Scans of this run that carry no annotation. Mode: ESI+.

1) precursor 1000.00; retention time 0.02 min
Vs (> 50 %) | 53.0026 / 55.9348 / 72.9373 / 98.9842 / 113.9637
S (20–50 %) | 56.9651 / 63.9980 / 67.0544 / 70.0653 / 84.0808 / 90.9477 / 115.9640 / 128.9506 / 149.0232
M (5–20 %) | 53.9978 / 55.0546 / 56.9425 / 57.0702 / 59.0494 / 62.9998 / 69.0700 / 71.9294 / 72.0445 / 78.9970 / 81.0699 / 84.9596 / 86.0964 / 87.0040 / 88.0042 / 88.0757 / 89.9398 / 91.0542 / 95.0855 / 97.0076 / 106.9919 / 116.9718

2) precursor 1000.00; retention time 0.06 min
Vs (> 50 %) | 53.0026 / 55.9347 / 72.9372 / 84.0808 / 90.9477 / 98.9841 / 113.9636
S (20–50 %) | 63.9979 / 70.0652 / 87.0040 / 88.0042 / 115.9639
M (5–20 %) | 53.9978 / 55.0546 / 56.9425 / 56.9651 / 57.0702 / 62.9998 / 67.0544 / 71.9294 / 72.0444 / 77.9987 / 78.9970 / 81.0698 / 84.9596 / 86.0963 / 88.0756 / 89.9398 / 95.0854 / 97.0075 / 105.9346 / 106.9918 / 116.9717 / 128.9505 / 131.9740 / 149.0231

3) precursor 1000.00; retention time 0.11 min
Vs (> 50 %) | 53.0026 / 72.9372 / 84.0808 / 90.9477 / 98.9842 / 113.9636
S (20–50 %) | 55.9347 / 56.9425 / 63.9979 / 70.0652 / 87.0040 / 88.0042
M (5–20 %) | 55.0545 / 56.9651 / 57.0702 / 67.0544 / 71.9293 / 72.0444 / 74.9976 / 77.9987 / 78.9970 / 81.0698 / 84.9596 / 86.0963 / 88.0756 / 89.9398 / 95.0854 / 97.0075 / 106.9918 / 108.9581 / 115.9639 / 116.9717 / 125.0023 / 128.9505 / 131.9740 / 149.0231

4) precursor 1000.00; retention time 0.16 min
Vs (> 50 %) | 72.9372 / 90.9477 / 98.9842 / 113.9636
S (20–50 %) | 53.0026 / 55.9347 / 56.9425 / 63.9980 / 70.0652 / 84.0808 / 87.0040 / 131.9740
M (5–20 %) | 55.0546 / 56.9651 / 57.0702 / 67.0544 / 71.9294 / 72.0444 / 74.9976 / 77.9987 / 78.9970 / 81.0698 / 84.9596 / 88.0042 / 88.0756 / 89.9398 / 97.0075 / 99.9479 / 106.9918 / 108.9582 / 115.9640 / 116.9717 / 118.9425 / 125.0023 / 128.9505 / 149.0231

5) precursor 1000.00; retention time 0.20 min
Vs (> 50 %) | 72.9372 / 90.9477 / 113.9636
S (20–50 %) | 77.9987 / 87.0040 / 98.9842 / 131.9741
M (5–20 %) | 53.0026 / 55.9347 / 56.9425 / 56.9651 / 63.9979 / 70.0653 / 84.0808 / 84.9596 / 88.0042 / 88.0756 / 89.9398 / 97.0075 / 99.9479 / 106.9918 / 108.9582 / 115.9639
W (≤ 5 %) | 55.0546 / 71.9294 / 72.0445 / 74.9977 / 78.9970 / 86.0963 / 111.9683 / 116.9717 / 118.9425 / 125.0023 / 128.9505 / 130.9662 / 149.0231

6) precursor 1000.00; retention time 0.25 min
Vs (> 50 %) | 72.9372 / 90.9477 / 98.9842 / 113.9636
S (20–50 %) | 53.0026 / 56.9425 / 84.0808 / 87.0040 / 108.9582
M (5–20 %) | 55.0546 / 55.9347 / 56.9651 / 57.0702 / 63.9979 / 67.0544 / 70.0652 / 72.0444 / 77.9987 / 81.0698 / 86.0963 / 88.0042 / 88.0756 / 89.9398 / 97.0075 / 99.9479 / 115.9639 / 116.9717 / 118.9425 / 131.9741 / 149.0231
W (≤ 5 %) | 62.9998 / 67.9350 / 84.9596 / 95.0854 / 106.9918 / 111.9682

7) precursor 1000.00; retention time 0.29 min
Vs (> 50 %) | 72.9372 / 90.9477 / 113.9636
S (20–50 %) | 53.0026 / 56.9426 / 84.0808 / 87.0040 / 98.9842
M (5–20 %) | 55.0546 / 55.9347 / 56.9651 / 57.0702 / 63.9979 / 67.0544 / 70.0652 / 72.0444 / 77.9987 / 81.0698 / 88.0042 / 88.0756 / 89.9398 / 97.0075 / 99.9479 / 108.9582 / 115.9640 / 118.9425 / 131.9741 / 149.0231
W (≤ 5 %) | 62.9998 / 71.9293 / 74.9976 / 78.9969 / 84.9596 / 106.9918 / 111.9681 / 116.9717

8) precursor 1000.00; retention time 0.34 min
Vs (> 50 %) | 72.9372 / 90.9477 / 113.9637
S (20–50 %) | 53.0026 / 56.9425 / 84.0808 / 87.0040 / 98.9842 / 131.9741
M (5–20 %) | 55.9347 / 56.9651 / 57.0702 / 63.9979 / 67.0543 / 70.0652 / 77.9987 / 78.9969 / 81.0698 / 88.0042 / 88.0756 / 89.9398 / 97.0075 / 99.9479 / 108.9582 / 115.9639 / 116.9717 / 149.0231
W (≤ 5 %) | 55.0545 / 67.9350 / 72.0444 / 74.9976 / 84.9596 / 89.0018 / 106.9918 / 111.9682 / 118.9425

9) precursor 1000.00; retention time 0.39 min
Vs (> 50 %) | 72.9373 / 90.9477 / 113.9637
S (20–50 %) | 53.0026 / 56.9426 / 84.0808 / 87.0041 / 98.9842
M (5–20 %) | 55.0546 / 55.9348 / 56.9651 / 57.0702 / 63.9980 / 67.0544 / 70.0653 / 72.0445 / 77.9988 / 78.9970 / 81.0699 / 84.9597 / 88.0042 / 88.0756 / 89.9398 / 97.0076 / 99.9480 / 106.9919 / 108.9583 / 115.9640 / 116.9718 / 118.9426 / 131.9741 / 149.0232
W (≤ 5 %) | 71.9294 / 86.0964 / 95.0855 / 125.0023

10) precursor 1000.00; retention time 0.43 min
Vs (> 50 %) | 72.9373 / 90.9477 / 98.9842 / 113.9637
S (20–50 %) | 53.0026 / 56.9426 / 63.9980 / 70.0653 / 84.0808 / 87.0040
M (5–20 %) | 55.0546 / 55.9347 / 56.9651 / 57.0702 / 62.9998 / 67.0544 / 72.0445 / 74.9977 / 77.9988 / 78.9970 / 81.0699 / 84.9596 / 86.0964 / 88.0042 / 88.0757 / 89.9398 / 95.0855 / 97.0076 / 99.9479 / 106.9918 / 108.9582 / 115.9640 / 116.9718 / 125.0023 / 131.9740 / 149.0232

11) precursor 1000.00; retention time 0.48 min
Vs (> 50 %) | 72.9373 / 90.9477 / 113.9637
S (20–50 %) | 53.0026 / 56.9426 / 77.9988 / 84.0808 / 87.0041 / 98.9842 / 131.9741
M (5–20 %) | 55.0546 / 55.9347 / 56.9651 / 57.0702 / 63.9980 / 67.0544 / 70.0653 / 72.0445 / 78.9970 / 81.0698 / 84.9597 / 88.0042 / 88.0756 / 97.0076 / 99.9480 / 106.9919 / 108.9583 / 115.9640 / 125.0023 / 149.0233
W (≤ 5 %) | 79.0212 / 86.0964 / 89.9398 / 111.9683 / 116.9718 / 118.9426

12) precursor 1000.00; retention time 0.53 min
Vs (> 50 %) | 72.9372 / 90.9477 / 98.9842 / 113.9636
S (20–50 %) | 53.0026 / 56.9425 / 63.9979 / 70.0653 / 77.9987 / 84.0808 / 87.0040
M (5–20 %) | 55.0546 / 55.9347 / 56.9651 / 57.0702 / 62.9998 / 67.0544 / 72.0444 / 78.9970 / 79.0211 / 81.0698 / 84.9596 / 86.0963 / 88.0042 / 88.0756 / 95.0854 / 97.0075 / 99.9479 / 106.9918 / 108.9582 / 115.9640 / 116.9717 / 118.9425 / 125.0023 / 131.9740 / 149.0231

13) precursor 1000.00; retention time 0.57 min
Vs (> 50 %) | 72.9372 / 90.9477 / 98.9841 / 113.9636
S (20–50 %) | 53.0026 / 56.9425 / 63.9979 / 70.0652 / 84.0808 / 87.0040
M (5–20 %) | 53.9978 / 55.0546 / 55.9347 / 56.9651 / 57.0702 / 62.9998 / 67.0544 / 72.0444 / 77.9987 / 78.9970 / 79.0211 / 81.0698 / 84.9596 / 86.0963 / 88.0042 / 88.0756 / 89.9398 / 95.0854 / 97.0075 / 99.9479 / 106.9918 / 108.9582 / 115.9639 / 125.0023 / 131.9740 / 149.0231

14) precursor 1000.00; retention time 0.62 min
Vs (> 50 %) | 72.9372 / 84.0808 / 90.9477 / 98.9842 / 113.9637
S (20–50 %) | 53.0026 / 56.9426 / 63.9980 / 70.0653 / 77.9988 / 87.0040
M (5–20 %) | 55.0546 / 55.9347 / 56.9651 / 57.0702 / 59.0494 / 62.9998 / 67.0544 / 72.0445 / 78.9970 / 79.0212 / 81.0698 / 84.9597 / 86.0963 / 88.0042 / 88.0756 / 95.0854 / 97.0076 / 99.9479 / 106.9919 / 108.9582 / 115.9640 / 118.9425 / 125.0023 / 131.9741 / 149.0232

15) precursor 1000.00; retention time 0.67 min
Vs (> 50 %) | 72.9373 / 84.0808 / 90.9477 / 98.9842 / 113.9637
S (20–50 %) | 53.0026 / 56.9425 / 63.9980 / 70.0653 / 87.0041
M (5–20 %) | 55.0546 / 55.9347 / 56.9651 / 57.0702 / 62.9998 / 67.0544 / 69.0700 / 72.0445 / 74.9976 / 77.9988 / 78.9970 / 79.0212 / 81.0698 / 84.9596 / 86.0963 / 88.0042 / 88.0756 / 95.0855 / 97.0076 / 99.9479 / 106.9919 / 108.9582 / 115.9639 / 125.0023 / 131.9740 / 149.0232

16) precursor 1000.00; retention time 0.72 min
Vs (> 50 %) | 72.9372 / 84.0808 / 90.9477 / 98.9842 / 113.9636
S (20–50 %) | 53.0026 / 56.9425 / 63.9979 / 70.0653 / 77.9987 / 87.0040 / 149.0231
M (5–20 %) | 55.0546 / 55.9347 / 56.9651 / 57.0702 / 60.0446 / 62.9998 / 67.0544 / 72.0445 / 78.9970 / 79.0211 / 81.0698 / 84.9596 / 86.0964 / 88.0041 / 88.0756 / 91.0541 / 95.0854 / 97.0075 / 99.9479 / 106.9918 / 108.9581 / 115.9639 / 125.0023 / 131.9740

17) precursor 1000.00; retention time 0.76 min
Vs (> 50 %) | 72.9372 / 84.0808 / 90.9477 / 98.9842 / 113.9637
S (20–50 %) | 53.0026 / 56.9425 / 63.9980 / 70.0652 / 77.9987 / 87.0040
M (5–20 %) | 53.9978 / 55.0546 / 55.9347 / 56.9651 / 57.0702 / 62.9998 / 67.0544 / 72.0444 / 78.9970 / 79.0211 / 81.0698 / 84.9596 / 86.0963 / 88.0042 / 88.0756 / 91.0541 / 95.0854 / 97.0076 / 99.9479 / 106.9919 / 108.9582 / 115.9639 / 125.0023 / 131.9740 / 149.0231

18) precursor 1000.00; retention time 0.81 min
Vs (> 50 %) | 72.9372 / 84.0808 / 90.9476 / 98.9841 / 113.9636
S (20–50 %) | 53.0025 / 56.9425 / 63.9979 / 70.0652 / 87.0040
M (5–20 %) | 55.0545 / 55.9347 / 56.9651 / 57.0702 / 59.0494 / 62.9998 / 67.0543 / 69.0699 / 72.0444 / 77.9987 / 78.9970 / 81.0698 / 84.9596 / 86.0963 / 88.0041 / 88.0756 / 95.0854 / 97.0075 / 99.9479 / 106.9918 / 108.9582 / 115.9638 / 118.9424 / 125.0022 / 131.9740 / 149.0231

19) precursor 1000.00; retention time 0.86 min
Vs (> 50 %) | 72.9372 / 84.0808 / 90.9477 / 98.9841 / 113.9636
S (20–50 %) | 53.0026 / 56.9425 / 63.9980 / 70.0652 / 87.0040 / 149.0231
M (5–20 %) | 53.9978 / 55.0546 / 55.9347 / 56.9651 / 57.0702 / 59.0494 / 62.9998 / 67.0544 / 72.0444 / 77.9987 / 78.9970 / 81.0699 / 84.9596 / 86.0963 / 88.0042 / 88.0756 / 91.0541 / 95.0854 / 97.0075 / 99.9479 / 106.9918 / 108.9582 / 115.9639 / 125.0023 / 131.9740

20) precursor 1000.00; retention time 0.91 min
Vs (> 50 %) | 72.9373 / 84.0808 / 90.9477 / 98.9842 / 113.9637
S (20–50 %) | 53.0026 / 56.9425 / 63.9980 / 70.0653 / 87.0040
M (5–20 %) | 53.9978 / 55.0546 / 55.9347 / 56.9651 / 57.0702 / 59.0494 / 62.9998 / 67.0544 / 69.0700 / 72.0445 / 77.9987 / 78.9970 / 79.0211 / 81.0698 / 84.9596 / 86.0963 / 88.0042 / 88.0756 / 95.0854 / 97.0076 / 99.9479 / 106.9918 / 108.9582 / 115.9639 / 131.9740 / 149.0232

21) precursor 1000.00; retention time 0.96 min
Vs (> 50 %) | 72.9373 / 84.0808 / 90.9477 / 98.9842 / 113.9637
S (20–50 %) | 53.0026 / 56.9426 / 63.9980 / 70.0653 / 87.0040
M (5–20 %) | 55.0546 / 55.9347 / 56.9651 / 57.0702 / 59.0494 / 62.9998 / 67.0544 / 69.0700 / 72.0445 / 77.9988 / 78.9970 / 79.0212 / 81.0698 / 84.9596 / 86.0964 / 88.0042 / 88.0757 / 91.0541 / 95.0855 / 97.0075 / 99.9480 / 106.9919 / 108.9582 / 115.9640 / 131.9741 / 149.0232

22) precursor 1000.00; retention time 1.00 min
Vs (> 50 %) | 53.0026 / 72.9372 / 84.0808 / 90.9477 / 98.9842 / 113.9637
S (20–50 %) | 56.9425 / 56.9651 / 63.9979 / 70.0652 / 71.0292 / 84.9597 / 87.0040 / 149.0231
M (5–20 %) | 55.0546 / 55.9347 / 57.0702 / 62.0241 / 62.9998 / 67.0544 / 69.0699 / 72.0444 / 77.9987 / 78.9970 / 81.0698 / 86.0963 / 88.0042 / 88.0756 / 91.0541 / 95.0854 / 97.0075 / 99.9479 / 106.9918 / 108.9582 / 115.9639 / 131.9740

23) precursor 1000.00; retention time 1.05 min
Vs (> 50 %) | 56.9651 / 72.9373 / 84.0808 / 84.9597 / 90.9477 / 98.9842 / 113.9637
S (20–50 %) | 53.0026 / 56.9426 / 63.9980 / 70.0653 / 71.0292 / 77.9987 / 87.0040
M (5–20 %) | 55.0546 / 55.9347 / 57.0702 / 62.0241 / 67.0544 / 72.0445 / 78.9970 / 79.0178 / 79.0211 / 81.0698 / 82.0137 / 88.0042 / 88.0756 / 95.0855 / 97.0076 / 99.9479 / 105.9629 / 106.9919 / 108.9582 / 115.9639 / 131.9740 / 149.0232

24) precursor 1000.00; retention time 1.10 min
Vs (> 50 %) | 53.0026 / 72.9373 / 84.0808 / 90.9477 / 98.9842 / 113.9637
S (20–50 %) | 53.0390 / 56.9426 / 56.9651 / 63.9980 / 70.0653 / 71.0292 / 80.0494 / 84.9597 / 87.0040 / 108.0444 / 149.0232
M (5–20 %) | 55.0546 / 55.9347 / 57.0702 / 67.0544 / 72.0445 / 77.9988 / 78.9970 / 81.0447 / 81.0699 / 88.0756 / 90.9766 / 93.0573 / 95.0855 / 96.0443 / 97.0076 / 99.9479 / 106.9918 / 108.9582 / 110.0600

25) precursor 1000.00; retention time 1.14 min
Vs (> 50 %) | 108.0445
S (20–50 %) | 53.0390 / 80.0496 / 96.0445 / 110.0601
M (5–20 %) | 53.0027 / 55.0183 / 63.9980 / 65.0389 / 67.0419 / 68.0134 / 68.0497 / 70.0654 / 72.9373 / 81.0336 / 81.0448 / 84.0809 / 90.9478 / 93.0574 / 98.9843 / 113.9637 / 126.0550
W (≤ 5 %) | 55.0546 / 56.9426 / 56.9652 / 67.0545 / 78.0339 / 82.0652 / 84.9597 / 87.0041 / 109.0478 / 109.0522 / 112.0393 / 121.0648 / 122.0600 / 149.0233

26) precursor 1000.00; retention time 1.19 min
Vs (> 50 %) | 96.0445 / 108.0445 / 110.0602
S (20–50 %) | 53.0390 / 67.0419 / 80.0496
M (5–20 %) | 53.0026 / 55.0182 / 55.0546 / 63.9980 / 65.0388 / 68.0133 / 68.0497 / 70.0653 / 81.0335 / 81.0447 / 82.0652 / 84.0808 / 98.9841 / 109.0522 / 112.0393 / 121.0648 / 122.0600 / 124.0757 / 126.0549 / 164.0931 / 181.0970
W (≤ 5 %) | 56.0499 / 72.9372 / 78.0338 / 81.0573 / 92.0495 / 94.0651 / 113.9637 / 130.0650 / 136.0756

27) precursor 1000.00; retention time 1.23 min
Vs (> 50 %) | 108.0445 / 110.0601
S (20–50 %) | 53.0026 / 53.0390 / 67.0419 / 70.0653 / 80.0496 / 82.0652 / 96.0445 / 164.0931
M (5–20 %) | 55.0182 / 55.0546 / 56.0499 / 63.9980 / 65.0388 / 68.0133 / 68.0497 / 81.0336 / 81.0448 / 81.0573 / 84.0808 / 94.0652 / 98.9842 / 109.0523 / 112.0393 / 113.9637 / 121.0648 / 122.0600 / 123.0678 / 124.0757 / 125.0709 / 126.0549 / 130.0650 / 136.0757 / 147.0916 / 181.0971

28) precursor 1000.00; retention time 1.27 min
Vs (> 50 %) | 108.0445 / 110.0602
S (20–50 %) | 53.0027 / 53.0390 / 67.0419 / 70.0654 / 80.0496 / 82.0652 / 96.0445 / 164.0932
M (5–20 %) | 55.0183 / 55.0547 / 56.0499 / 63.9980 / 65.0389 / 67.0544 / 68.0497 / 72.9373 / 81.0336 / 81.0448 / 81.0574 / 84.0808 / 94.0652 / 98.9842 / 109.0523 / 112.0393 / 113.9637 / 121.0648 / 122.0601 / 124.0757 / 125.0709 / 126.0549 / 130.0651 / 136.0757 / 147.0917 / 181.0972

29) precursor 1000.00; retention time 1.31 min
Vs (> 50 %) | 70.0654 / 108.0445 / 110.0602
S (20–50 %) | 53.0027 / 53.0390 / 63.9980 / 67.0419 / 72.9373 / 80.0496 / 82.0652 / 96.0445 / 98.9842 / 113.9637 / 121.0648 / 147.0917 / 164.0931 / 181.0971
M (5–20 %) | 55.0183 / 55.0546 / 56.0499 / 65.0389 / 67.0545 / 68.0497 / 84.0808 / 86.0601 / 87.0041 / 90.9478 / 91.0543 / 109.0523 / 112.0393 / 122.0600 / 124.0757 / 125.0709 / 126.0549 / 130.0650 / 136.0757

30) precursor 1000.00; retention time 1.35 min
Vs (> 50 %) | 70.0654 / 96.0445 / 98.9843 / 108.0446 / 110.0602 / 113.9638 / 147.0918
S (20–50 %) | 53.0027 / 53.0390 / 55.0547 / 63.9981 / 65.0389 / 67.0419 / 67.0545 / 72.9373 / 80.0496 / 82.0652 / 84.0809 / 87.0041 / 90.9478 / 121.0649
M (5–20 %) | 55.0182 / 56.0499 / 56.9652 / 60.0447 / 68.0497 / 72.0445 / 77.9988 / 86.0601 / 109.0522 / 112.0393 / 124.0757 / 130.0651 / 164.0931 / 181.0972 / 195.0917

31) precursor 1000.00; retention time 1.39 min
Vs (> 50 %) | 53.0026 / 63.9980 / 70.0653 / 72.9372 / 96.0444 / 98.9842 / 108.0444 / 110.0601 / 113.9637
S (20–50 %) | 53.0390 / 55.0546 / 65.0388 / 67.0418 / 67.0544 / 80.0494 / 84.0808 / 87.0040 / 90.9477 / 121.0647 / 147.0916
M (5–20 %) | 55.0182 / 56.0498 / 56.9425 / 56.9651 / 60.0447 / 68.0496 / 69.0336 / 72.0445 / 77.9987 / 79.0211 / 82.0651 / 86.0600 / 88.0756 / 91.0541 / 109.0521 / 149.0231

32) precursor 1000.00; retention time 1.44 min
Vs (> 50 %) | 70.0653 / 72.9373 / 98.9843 / 113.9637
S (20–50 %) | 53.0026 / 53.0390 / 55.0546 / 63.9980 / 67.0544 / 84.0808 / 87.0041 / 90.9478 / 96.0444 / 108.0444 / 110.0601 / 149.0233
M (5–20 %) | 56.0499 / 56.9426 / 56.9652 / 57.0702 / 60.0447 / 65.0388 / 67.0419 / 68.0497 / 72.0445 / 77.9988 / 78.9971 / 79.0212 / 80.0495 / 81.0699 / 84.9597 / 88.0757 / 97.0076 / 99.9480 / 121.0647 / 147.0916

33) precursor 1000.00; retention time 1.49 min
Vs (> 50 %) | 63.9981 / 70.0654 / 72.9373 / 90.9478 / 98.9843 / 110.0602 / 113.9638
S (20–50 %) | 53.0027 / 55.0547 / 56.9426 / 67.0545 / 80.0495 / 84.0809 / 84.9598 / 87.0041 / 88.0758 / 96.0445
M (5–20 %) | 53.0390 / 55.9348 / 56.0499 / 56.9652 / 57.0703 / 65.0389 / 67.0419 / 68.0497 / 72.0446 / 77.9989 / 78.9971 / 79.0213 / 82.0652 / 99.9480 / 108.0444 / 108.9583 / 121.0648 / 128.9507 / 149.0234

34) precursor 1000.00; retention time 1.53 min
Vs (> 50 %) | 53.0027 / 63.9981 / 70.0654 / 98.9844
S (20–50 %) | 55.0547 / 55.9348 / 56.9427 / 67.0545 / 72.9374 / 84.0809 / 90.9479 / 113.9638 / 149.0235
M (5–20 %) | 53.0391 / 56.0499 / 56.9652 / 57.0703 / 63.0000 / 65.0389 / 69.0701 / 72.0446 / 78.9971 / 79.0213 / 80.0496 / 84.9598 / 88.0758 / 91.0543 / 95.0856 / 96.0445 / 97.0077 / 105.9349 / 108.0445 / 109.1013 / 110.0601 / 118.9427 / 128.9508

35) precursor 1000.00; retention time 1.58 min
Vs (> 50 %) | 53.0026 / 63.9980 / 70.0653 / 98.9843
S (20–50 %) | 55.0546 / 56.9426 / 67.0545 / 72.9373 / 84.0808 / 90.9478 / 110.0601 / 149.0234
M (5–20 %) | 53.0390 / 53.9978 / 55.9348 / 56.0499 / 57.0702 / 62.9999 / 65.0388 / 67.0419 / 69.0701 / 72.0445 / 78.9971 / 80.0495 / 82.0651 / 84.9597 / 86.0964 / 88.0757 / 91.0542 / 95.0855 / 96.0444 / 108.0444 / 109.1012 / 113.9637 / 118.9426 / 164.0930

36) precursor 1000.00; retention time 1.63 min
Vs (> 50 %) | 110.0600 / 164.0930
S (20–50 %) | 53.0026 / 70.0653 / 98.9842
M (5–20 %) | 53.0390 / 55.0546 / 56.0498 / 56.9425 / 63.9980 / 65.0388 / 67.0418 / 67.0544 / 71.0604 / 72.9372 / 80.0495 / 81.0573 / 81.0698 / 82.0651 / 84.0807 / 86.0600 / 90.9476 / 96.0443 / 97.0760 / 108.0443 / 109.0522 / 112.0392 / 121.0508 / 122.0585 / 123.0663 / 124.0755 / 149.0231 / 149.0694 / 152.0327 / 162.0773 / 165.0961

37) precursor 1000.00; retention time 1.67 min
Vs (> 50 %) | 164.0930
S (20–50 %) | 53.0026 / 70.0653 / 86.0600 / 98.9841 / 110.0600 / 121.0508
M (5–20 %) | 53.0390 / 55.0546 / 56.0498 / 56.9425 / 63.9980 / 65.0388 / 67.0418 / 67.0544 / 69.0336 / 71.0604 / 72.9372 / 80.0495 / 81.0573 / 82.0651 / 84.0808 / 90.9476 / 94.0399 / 97.0760 / 108.0442 / 109.0522 / 112.0392 / 113.9636 / 122.0585 / 123.0663 / 124.0755 / 125.0708 / 149.0694 / 152.0327 / 162.0772

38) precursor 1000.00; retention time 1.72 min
Vs (> 50 %) | 86.0601 / 164.0931
S (20–50 %) | 53.0026 / 70.0653 / 98.9842 / 110.0601
M (5–20 %) | 53.0389 / 55.0546 / 56.0498 / 56.9425 / 63.9980 / 65.0388 / 67.0418 / 67.0544 / 69.0336 / 72.9372 / 80.0495 / 82.0651 / 84.0808 / 87.0040 / 90.9477 / 108.0443 / 109.0521 / 113.0293 / 113.9637 / 121.0508 / 123.0663 / 124.0756 / 125.0708 / 130.0650 / 149.0232 / 149.0694 / 152.0327 / 160.0755 / 162.0773 / 181.0969

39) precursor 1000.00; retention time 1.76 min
Vs (> 50 %) | 70.0653 / 86.0600 / 98.9842 / 113.0294 / 130.0651 / 164.0930 / 181.0971
S (20–50 %) | 53.0026 / 63.9980 / 72.9372 / 84.0808 / 90.9477 / 110.0600 / 113.9637 / 115.0542 / 125.0709 / 132.0806 / 160.0756
M (5–20 %) | 53.0390 / 55.0546 / 56.9426 / 57.0702 / 65.0388 / 67.0544 / 69.0336 / 72.0445 / 80.0495 / 87.0040 / 91.0542 / 117.0572 / 121.0508 / 121.0647 / 126.0371 / 143.0729 / 144.0477 / 149.0232

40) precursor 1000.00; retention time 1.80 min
Vs (> 50 %) | 70.0653 / 113.0294 / 181.0973
S (20–50 %) | 53.0026 / 72.9373 / 84.0808 / 98.9843 / 113.9637 / 125.0709 / 130.0652 / 132.0807 / 160.0757
M (5–20 %) | 53.0390 / 55.0546 / 56.9426 / 63.9980 / 65.0388 / 67.0544 / 72.0445 / 77.9988 / 80.0495 / 86.0601 / 87.0041 / 90.9477 / 91.0542 / 98.0600 / 110.0600 / 115.0542 / 117.0572 / 121.0647 / 126.0371 / 143.0728 / 144.0476 / 149.0233 / 164.0930 / 267.0775

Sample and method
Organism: Actinokineospora sp. EG49
Mass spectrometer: Q Exactive
Sample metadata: strain: EG49; method: Q Exactive
Title: Actinokineospora EG49 elicitation
Keywords: Entire dataset
Repository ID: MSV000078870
